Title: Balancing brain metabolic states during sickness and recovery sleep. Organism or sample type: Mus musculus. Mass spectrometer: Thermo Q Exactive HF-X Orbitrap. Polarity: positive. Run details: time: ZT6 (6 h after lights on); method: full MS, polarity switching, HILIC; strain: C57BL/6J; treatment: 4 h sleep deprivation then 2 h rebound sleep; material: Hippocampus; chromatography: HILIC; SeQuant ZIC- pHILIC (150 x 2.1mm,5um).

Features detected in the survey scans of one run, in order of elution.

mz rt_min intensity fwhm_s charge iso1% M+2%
104.079 8.09 2.8e5 27 - - -
342.202 8.09 2.8e5 29 - - -
521.200 8.09 2.7e5 11 - - -
322.106 8.11 2.6e6 9 1 14 4
543.182 8.11 8.6e5 11 1 19 -
220.190 8.11 4.3e5 15 - - -
203.139 8.11 2.8e5 9 - - -
314.084 8.13 1.1e6 10 1 15 -
197.044 8.13 6.7e5 10 - - -
112.076 8.13 5.3e5 15 - - -
214.071 8.13 4.2e5 15 - - -
196.060 8.13 3.7e5 12 - - -
212.111 8.13 3.4e5 11 - - -
351.113 8.13 2.8e5 18 - - -
170.092 8.15 5.6e6 41 1 8 -
212.120 8.15 9.1e5 20 - - -
360.076 8.17 2.7e5 19 - - -
349.117 8.19 6.5e6 18 1 11 -
125.071 8.19 2.6e6 17 - - -
144.982 8.19 2.2e6 82 - - -
176.092 8.19 1.6e6 12 1 6 -
423.182 8.19 1.1e6 23 - - -
148.060 8.19 5.3e5 35 - - -
176.128 8.19 4.0e5 11 - - -
254.948 8.19 3.1e5 30 - - -
120.065 8.21 1.9e6 5 - - -
146.980 8.21 9.7e5 74 - - -
203.055 8.21 5.5e5 26 - - -
210.061 8.23 2.6e6 25 - - -
174.040 8.23 1.6e6 30 - - -
282.099 8.23 7.4e5 27 - - -
203.052 8.23 7.1e5 18 - - -
212.068 8.23 4.4e5 8 - - -
232.043 8.23 3.1e5 16 - - -
209.077 8.23 2.7e5 33 - - -
162.112 8.24 5.2e6 5 - - -
385.128 8.24 2.0e6 9 1 18 -
102.055 8.24 1.0e6 5 - - -
122.084 8.24 7.3e5 6 - - -
101.071 8.24 5.0e5 52 - - -
384.150 8.24 3.1e5 13 - - -
263.073 8.26 3.4e6 10 - - -
134.081 8.28 6.4e6 3 1 4 -
239.149 8.28 6.2e6 6 - - -
195.123 8.28 4.9e6 4 - - -
176.971 8.28 2.7e6 17 - - -
150.027 8.28 2.7e6 4 - - -
89.060 8.28 2.2e6 4 - - -
152.128 8.28 2.1e6 344 - - -
149.060 8.28 2.0e6 4 - - -
190.050 8.28 1.9e6 4 - - -
180.087 8.28 1.8e6 10 - - -
130.086 8.28 1.8e6 4 - - -
106.086 8.28 1.8e6 4 - - -
151.096 8.28 1.8e6 4 - - -
173.081 8.28 1.7e6 15 1 7 -
101.060 8.28 1.7e6 4 - - -
86.060 8.28 1.6e6 56 - - -
146.081 8.28 1.6e6 4 - - -
144.066 8.28 1.4e6 4 - - -
162.076 8.28 1.4e6 4 - - -
90.055 8.28 1.3e6 8 - - -
127.039 8.28 1.2e6 7 - - -
168.123 8.28 1.2e6 4 - - -
183.102 8.28 1.1e6 4 - - -
166.107 8.28 1.0e6 4 - - -
128.071 8.28 9.2e5 7 - - -
83.049 8.28 9.1e5 4 - - -
115.075 8.28 9.0e5 15 - - -
391.284 8.28 9.0e5 4 - - -
212.149 8.28 8.8e5 7 - - -
160.097 8.28 8.8e5 4 - - -
204.123 8.28 8.7e5 4 - - -
109.101 8.28 8.5e5 6 - - -
111.044 8.28 8.3e5 7 - - -
330.169 8.28 8.3e5 7 - - -
95.085 8.28 8.0e5 4 - - -
127.112 8.28 8.0e5 10 - - -
141.091 8.28 8.0e5 4 - - -
88.039 8.28 7.8e5 8 - - -
158.081 8.28 7.7e5 4 - - -
167.107 8.28 7.7e5 4 - - -
205.086 8.28 7.6e5 4 - - -
169.086 8.28 7.5e5 4 - - -
150.112 8.28 7.4e5 4 - - -
163.075 8.28 7.2e5 4 - - -
252.144 8.28 7.2e5 7 - - -
419.315 8.28 7.1e5 4 - - -
145.050 8.28 7.0e5 13 - - -
153.091 8.28 7.0e5 6 - - -
172.097 8.28 6.7e5 9 - - -
126.055 8.28 6.7e5 4 - - -
114.055 8.28 6.4e5 4 - - -
204.087 8.28 6.3e5 4 - - -
87.044 8.28 6.1e5 4 - - -
105.033 8.28 5.8e5 6 - - -
186.076 8.28 5.5e5 4 - - -
143.070 8.28 5.5e5 6 - - -
99.044 8.28 5.5e5 7 - - -
219.097 8.28 5.4e5 8 - - -
